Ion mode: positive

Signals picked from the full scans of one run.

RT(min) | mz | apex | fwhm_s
17.75 | 1080.744 | 1.3e1 | 4
17.76 | 605.575 | 5.2e1 | 6
17.76 | 672.637 | 4.1e1 | 6
17.76 | 629.574 | 4.1e1 | 6
17.76 | 614.558 | 3.9e1 | 8
17.76 | 617.579 | 3.9e1 | 9
17.76 | 666.819 | 3.7e1 | 5
17.76 | 694.701 | 3.4e1 | 4
17.76 | 909.791 | 3.3e1 | 6
17.76 | 639.659 | 3.3e1 | 5
17.76 | 599.523 | 2.8e1 | 5
17.76 | 841.783 | 2.7e1 | 4
17.76 | 338.339 | 2.5e1 | 4
17.76 | 498.497 | 2.1e1 | 2
17.77 | 534.496 | 3.4e1 | 7
17.77 | 567.558 | 3.4e1 | 4
17.77 | 586.533 | 3.3e1 | 11
17.77 | 629.556 | 3.1e1 | 5
17.77 | 569.580 | 2.9e1 | 8
17.77 | 197.976 | 2.0e1 | 5
17.77 | 499.902 | 1.7e1 | 4
17.77 | 637.633 | 4.2e1 | 6
17.77 | 561.506 | 3.3e1 | 6
17.77 | 698.654 | 3.2e1 | 3
17.77 | 537.513 | 2.7e1 | 5
17.77 | 508.483 | 2.6e1 | 4
17.77 | 583.596 | 2.5e1 | 4
17.77 | 520.475 | 2.1e1 | 6
17.78 | 562.531 | 5.0e1 | 7
17.78 | 621.603 | 4.8e1 | 8
17.78 | 588.545 | 4.7e1 | 8
17.78 | 658.625 | 4.7e1 | 7
17.78 | 579.550 | 4.4e1 | 5
17.78 | 666.804 | 3.6e1 | 6
17.78 | 773.794 | 3.0e1 | 3
17.78 | 512.516 | 3.0e1 | 8
17.78 | 693.695 | 2.8e1 | 6
17.79 | 540.539 | 4.7e1 | 4
17.79 | 609.603 | 4.3e1 | 4
17.79 | 613.545 | 3.7e1 | 8
17.79 | 542.562 | 2.5e1 | 4
17.79 | 571.487 | 2.4e1 | 4
17.80 | 671.633 | 2.5e1 | 4
17.82 | 100.012 | 4.5e1 | 2
17.83 | 389.809 | 4.8e1 | 2
17.83 | 101.507 | 3.6e1 | 3
17.83 | 419.801 | 3.3e1 | 3
17.83 | 108.964 | 2.2e1 | 9
17.84 | 124.957 | 2.8e1 | 7
17.84 | 178.992 | 2.6e1 | 4
17.84 | 403.808 | 2.1e1 | 6
17.85 | 147.966 | 2.8e1 | 3
17.85 | 155.971 | 1.8e1 | 4
17.85 | 326.823 | 1.6e1 | 4
17.85 | 149.990 | 1.5e1 | 2
17.86 | 420.785 | 2.5e1 | 3
17.86 | 225.900 | 2.1e1 | 4
17.86 | 329.810 | 1.2e1 | 4
17.87 | 426.760 | 3.1e1 | 4
17.87 | 195.995 | 1.9e1 | 4
17.87 | 555.669 | 1.2e1 | 5
17.88 | 315.817 | 1.9e1 | 3
17.88 | 346.791 | 1.1e1 | 5
17.88 | 370.831 | 4.8e1 | 6
17.88 | 342.809 | 3.9e1 | 4
17.88 | 374.778 | 1.8e1 | 2
17.88 | 348.786 | 1.5e1 | 4
17.88 | 492.701 | 1.3e1 | 4
17.89 | 172.959 | 5.4e1 | 4
17.89 | 458.738 | 4.3e1 | 4
17.89 | 212.885 | 3.3e1 | 4
17.89 | 642.589 | 1.0e1 | 4
17.90 | 133.930 | 3.1e1 | 4
17.90 | 201.976 | 3.1e1 | 3
17.90 | 311.823 | 2.1e1 | 3
17.90 | 360.804 | 1.6e1 | 4
17.90 | 166.992 | 1.4e1 | 3
17.91 | 274.859 | 5.3e1 | 3
17.91 | 160.961 | 2.3e1 | 7
17.91 | 176.969 | 1.3e1 | 5
17.92 | 291.874 | 1.8e1 | 4
17.92 | 174.956 | 1.7e1 | 4
17.92 | 273.889 | 1.5e1 | 4
17.92 | 117.962 | 1.2e1 | 5
17.93 | 115.967 | 5.0e1 | 24
17.93 | 184.987 | 2.9e1 | 4
17.93 | 420.788 | 2.7e1 | 2
17.93 | 124.960 | 2.5e1 | 6
17.93 | 125.968 | 2.4e1 | 4
17.93 | 140.995 | 1.8e1 | 3
17.93 | 153.011 | 1.8e1 | 4
17.93 | 214.890 | 1.1e1 | 3
17.94 | 223.993 | 3.0e1 | 4
17.94 | 127.966 | 2.2e1 | 10
17.94 | 508.709 | 1.7e1 | 3
17.94 | 408.785 | 3.7e1 | 7
17.94 | 139.964 | 3.1e1 | 4
17.94 | 117.937 | 2.9e1 | 7
17.94 | 148.969 | 1.4e1 | 6
17.95 | 112.963 | 4.9e1 | 9
